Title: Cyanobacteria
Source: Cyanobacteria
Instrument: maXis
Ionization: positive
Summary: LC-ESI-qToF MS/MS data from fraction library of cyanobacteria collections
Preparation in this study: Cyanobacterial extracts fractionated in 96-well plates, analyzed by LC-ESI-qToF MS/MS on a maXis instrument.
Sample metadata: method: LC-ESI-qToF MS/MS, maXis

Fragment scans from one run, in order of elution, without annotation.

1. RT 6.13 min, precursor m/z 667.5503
          m/z    norm. int.
      239.092          1000
      353.196           930
      257.104           812
      275.114           782
      371.209           617
      335.189           559
      439.237           201
      354.201           196
      372.208           192
      337.195           190
      240.094           187
      631.440           166
      359.215           161
      365.212           141
      211.065           140
      336.191           140
      245.109           138
      209.047           135
      535.323           135
      258.108           131
      357.196           131
      263.113           120

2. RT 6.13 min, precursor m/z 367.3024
          m/z    norm. int.
      235.128          1000
      319.224           320
      236.136           135
      237.183           133
      335.294           133
      337.235           127
      365.263           116
      275.114           112
      349.281           101
      259.088            99
      258.138            97
      328.224            97
      135.112            95
      224.040            95
      242.140            95
      319.187            95
      334.310            95
      334.173            93
      353.193            93
      211.092            88
      303.232            88
      365.357            88

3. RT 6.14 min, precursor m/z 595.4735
          m/z    norm. int.
      593.486          1000
      353.201           864
      257.106           822
      371.207           822
      239.096           755
      135.114           729
      278.254           729
      354.258           721
      279.232           653
      275.112           593
      488.589           483
      576.532           466
      358.315           441
      459.776           441
      251.776           407
      593.344           407
      163.112           399
      209.081           399
      229.114           399
      243.113           399
      254.115           399
      463.381           399

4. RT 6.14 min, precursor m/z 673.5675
          m/z    norm. int.
      359.215          1000
      360.219           233
      363.249           138
      341.205           136
      361.231           105
      216.106            85
      173.056            84
      145.024            67
      245.111            58
      261.100            46
      359.150            46
      337.232            45
      131.006            45
      187.065            45
      354.202            45
      231.091            41
      246.117            41
      191.071            39
      159.037            35
      362.238            34
      357.201            31
      171.095            29

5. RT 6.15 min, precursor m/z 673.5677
          m/z    norm. int.
      359.216          1000
      360.217           224
      361.233           130
      245.109           121
      341.203            99
      363.251            62
      173.053            55
      357.192            51
      116.989            48
      337.226            47
      342.211            43
      279.109            41
      240.102            39
      216.110            39
      375.202            33
      311.163            32
      339.178            31
      355.177            31
      159.085            27
      255.809            25
      258.129            25
      285.144            25

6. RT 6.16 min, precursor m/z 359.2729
          m/z    norm. int.
      341.207          1000
      231.096           891
      159.040           612
      353.204           557
      215.102           468
      335.191           378
      191.070           328
      207.178           293
      121.101           289
      249.074           279
      239.098           274
      308.352           274
      334.218           269
      131.007           264
      245.108           259
      256.807           259
      264.127           259
      354.200           259
      293.255           254
      355.661           254
      326.225           249
      267.163           244

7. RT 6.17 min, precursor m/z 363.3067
          m/z    norm. int.
      361.233          1000
      239.088           753
      183.134           477
      329.023           362
      235.133           328
      234.121           322
      222.122           293
      151.154           287
      180.991           282
      274.984           282
      259.119           276
      205.086           265
      255.214           265
      211.063           259
      176.095           253
      218.136           253
      279.161           253
      284.091           253
      308.187           253
      255.093           247
      241.144           241
      140.971           236

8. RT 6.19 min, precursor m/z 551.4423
          m/z    norm. int.
      235.133          1000
      337.232           919
      275.116           789
      439.227           748
      421.987           496
      353.204           463
      189.973           455
      355.432           447
      204.027           439
      237.057           439
      207.985           431
      162.013           423
      291.203           423
      181.093           415
      459.264           415
      425.325           406
      534.303           406
      400.184           398
      156.075           390
      338.158           390
      203.985           382
      271.159           382

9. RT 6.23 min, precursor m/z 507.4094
          m/z    norm. int.
      335.126          1000
      257.105           930
      505.617           902
      421.221           873
      172.079           747
      341.168           747
      319.269           733
      451.047           733
      211.036           704
      277.162           704
      371.204           690
      149.093           676
      200.094           676
      331.275           662
      213.112           634
      357.211           634
      334.201           620
      335.181           620
      251.122           606
      353.205           606
      142.055           592
      184.101           592

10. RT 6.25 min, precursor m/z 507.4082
          m/z    norm. int.
      371.221          1000
      155.066           978
      112.053           787
      127.037           742
      475.166           675
      211.064           607
      337.239           607
      330.735           596
      231.109           573
      422.226           573
      171.060           562
      239.106           562
      207.085           551
      258.095           551
      311.135           551
      240.303           540
      125.057           528
      233.098           517
      240.133           517
      275.111           495
      296.353           483
      378.106           483

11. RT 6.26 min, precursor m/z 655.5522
          m/z    norm. int.
      337.232          1000
      338.237           763
      341.204           551
      235.130           228
      236.134           203
      339.234           203
      359.213           171
      342.210           144
      257.107           112
      343.204           106
      339.191            99
      149.094            94
      150.096            91
      319.215            91
      497.469            81
      166.091            79
      167.103            76
       97.098            75
      344.233            74
      346.297            74
      614.812            71
      325.192            69

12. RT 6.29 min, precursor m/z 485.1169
          m/z    norm. int.
      447.065          1000
      449.064           893
      483.042           519
      448.065           297
      229.075           255
      452.059           180
      450.065           179
      451.061           143
      371.215           128
      353.200           119
      211.066           118
      109.098           103
      354.200           101
      446.978            97
      337.197            91
      389.104            91
      335.186            87
      297.231            84
      427.079            81
      231.088            78
      169.120            76
      174.028            73

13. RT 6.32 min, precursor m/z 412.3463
          m/z    norm. int.
      337.233          1000
      185.078           391
      269.173           301
      394.269           237
      198.089           213
      338.237           201
      270.180           186
      268.167           183
      217.067           141
      286.174           129
      298.173           108
      284.156           106
      186.085           102
      301.156           101
      149.092            97
      395.264            97
      247.082            89
      235.130            88
      177.123            87
      199.089            86
      240.126            86
      337.312            86

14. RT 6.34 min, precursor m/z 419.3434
          m/z    norm. int.
      320.220          1000
      279.058           807
      109.103           663
      107.965           627
      310.908           627
      337.230           615
      195.084           590
      297.798           554
      311.273           554
      339.240           542
      169.101           530
      268.279           530
      293.130           530
      307.077           518
      335.167           518
      173.060           506
      327.109           506
      338.230           506
      239.090           494
      417.159           494
      305.099           482
      309.201           482

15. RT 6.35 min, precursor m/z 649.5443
          m/z    norm. int.
      337.232          1000
      338.236           224
      235.128           213
      353.203           112
      236.135            70
      371.210            56
      257.104            52
      335.190            51
      520.358            51
      541.169            41
      207.096            40
      205.077            38
      320.239            37
      211.058            36
       54.893            36
      621.166            36
      301.135            34
      618.678            34
      167.178            33
      194.123            33
      212.070            33
      208.104            32

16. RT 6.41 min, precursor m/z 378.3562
          m/z    norm. int.
      279.231          1000
      235.189           705
      151.093           696
      236.189           579
      353.202           481
      264.191           476
      119.083           439
      229.081           439
      250.178           439
      211.059           421
      337.295           416
      376.250           392
      137.129           388
      375.248           383
      166.078           379
      319.225           364
      211.124           350
      179.122           346
      261.222           336
      361.289           322
      337.225           299
      213.060           294

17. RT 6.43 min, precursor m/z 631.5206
          m/z    norm. int.
      319.222          1000
      320.227           276
      337.235           256
      291.855            87
      207.097            84
      474.296            82
      576.408            71
      193.107            69
      300.152            69
      337.653            69
      161.128            68
      599.430            68
      385.199            66
      241.069            65
      424.049            65
      491.328            65
      347.143            64
      378.289            64
      443.153            64
      629.872            64
      208.104            62
      338.222            62

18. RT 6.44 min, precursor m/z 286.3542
          m/z    norm. int.
      284.293          1000
      267.097           883
      271.126           686
      230.022           639
      191.801           627
      126.992           593
      255.958           593
      240.234           570
      247.076           570
      284.153           570
      284.328           523
      201.779           511
      213.185           511
      236.922           511
      245.105           511
      195.107           500
      188.156           477
      249.212           477
      268.299           465
      241.162           453
      139.003           442
      171.006           442

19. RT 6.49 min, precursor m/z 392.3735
          m/z    norm. int.
      390.249          1000
      289.172           912
      239.099           791
      353.201           791
      229.075           780
      371.207           780
      291.169           714
      312.989           648
      349.249           648
      378.212           637
      199.058           626
      113.084           615
      211.060           582
      359.349           582
      144.125           572
      235.919           572
      305.900           572
      341.210           572
      218.077           549
      228.098           549
      354.903           549
      357.770           549

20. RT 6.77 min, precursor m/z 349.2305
          m/z    norm. int.
      163.107          1000
      235.127           776
      347.254           717
      318.073           485
      149.045           425
      270.307           396
      287.979           388
      211.075           381
      346.903           381
      135.126           358
      165.160           358
      297.054           358
      264.201           351
      292.271           351
      135.052           343
      286.990           343
      135.093           328
      235.213           328
      319.182           328
      325.162           328
      223.120           321
      291.153           321

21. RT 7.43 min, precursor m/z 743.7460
          m/z    norm. int.
      374.300          1000
      375.300           241
      392.312           184
      376.317           106
      377.327           105
      375.250            91
      262.174            87
      337.324            80
      142.156            63
      393.315            55
      399.136            55
      429.304            55
      429.271            54
      551.007            54
      591.496            54
      480.856            53
      335.284            52
      339.140            51
      519.279            51
      484.778            50
      676.354            50
      375.176            49

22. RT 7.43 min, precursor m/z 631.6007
          m/z    norm. int.
      262.175          1000
      392.311           684
      263.177           339
      393.319           234
      263.121           109
      288.915            96
      265.153            91
      467.417            88
      265.101            80
      226.958            79
      305.235            79
      220.947            77
      260.166            75
      408.313            75
      543.817            75
      290.195            74
      195.098            72
      178.890            71
      261.117            71
      237.167            69
      337.235            69
      368.170            69

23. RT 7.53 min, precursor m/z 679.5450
          m/z    norm. int.
      263.157          1000
      347.185           982
      223.090           847
      179.105           793
      267.156           766
      374.299           730
      347.225           711
      677.425           711
      503.262           658
      279.158           649
      532.288           567
      651.854           559
      491.338           550
      439.245           532
      325.178           505
      661.447           505
       89.120           486
      208.110           477
      378.231           459
      392.306           450
      223.129           441
      224.069           441

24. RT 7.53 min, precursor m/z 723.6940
          m/z    norm. int.
      374.301          1000
      375.302           234
      495.372           136
      267.161           123
      303.183           114
      376.311            96
      285.168            85
      392.309            82
      513.379            70
      262.173            50
      496.374            47
      721.491            39
      359.194            37
      388.684            37
      593.372            36
       95.036            35
      211.204            34
      374.249            34
      305.208            32
      494.528            32
      290.168            31
      498.288            31

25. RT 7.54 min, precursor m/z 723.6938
          m/z    norm. int.
      374.302          1000
      495.367           367
      267.161           256
      285.169           209
      375.307           208
      496.365           136
      721.487           131
      513.382           116
      303.182           115
      262.175           100
      392.314            99
      720.430            95
      273.180            79
      174.031            67
      653.329            65
      269.169            64
      591.839            59
      514.429            58
      286.175            57
      263.228            55
      375.427            55
      431.199            55

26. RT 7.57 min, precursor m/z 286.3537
          m/z    norm. int.
      267.161          1000
      257.189           450
      268.163           258
      220.935           246
      229.216           231
      275.203           204
      248.188           198
      247.230           183
      268.299           177
      259.135           174
      284.326           174
      122.058           165
      192.920           162
      211.211           159
       97.065           156
      145.120           156
      173.139           153
      228.200           153
      266.199           153
      199.117           150
      233.124           150
      170.112           147

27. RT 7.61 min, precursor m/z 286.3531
          m/z    norm. int.
      267.161          1000
      284.331           886
      220.933           699
       52.912           602
      275.203           488
      284.293           480
      266.196           472
      150.055           447
      273.088           423
      209.871           415
      109.097           407
      115.059           407
      284.212           382
      133.029           374
      162.039           374
      155.005           358
      169.158           358
      248.217           358
      268.172           350
      158.051           341
      211.199           341
      213.023           341

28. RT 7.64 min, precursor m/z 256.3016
          m/z    norm. int.
      158.186          1000
      152.928           855
      189.052           855
      114.092           791
      185.032           742
      107.083           725
      144.003           725
      191.113           710
      153.019           694
      197.147           629
      225.110           613
      239.244           613
      102.943           597
      241.224           597
      161.973           564

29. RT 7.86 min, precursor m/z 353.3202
          m/z    norm. int.
      351.289          1000
      312.191           489
      273.178           441
      285.182           441
       95.083           436
      338.345           425
      288.917           378
      175.145           367
      194.124           367
      335.293           361
      303.182           356
      336.296           346
      332.219           330
      105.072           314
      313.288           303
      123.113           298
      201.960           298
      351.214           298
      195.180           292
      351.254           292
      191.154           282
      194.185           276

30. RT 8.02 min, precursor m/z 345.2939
          m/z    norm. int.
      299.186          1000
      183.988           987
      185.116           688
      281.196           688
      111.114           675
      280.716           675
      292.743           649
      297.207           636
      284.715           623
      301.225           623
      238.106           611
      314.021           611
      217.017           598
       98.972           584
      243.222           571
      125.129           558
      172.132           558
      303.134           558
      337.309           558
      166.947           545
      182.181           545
      223.099           545
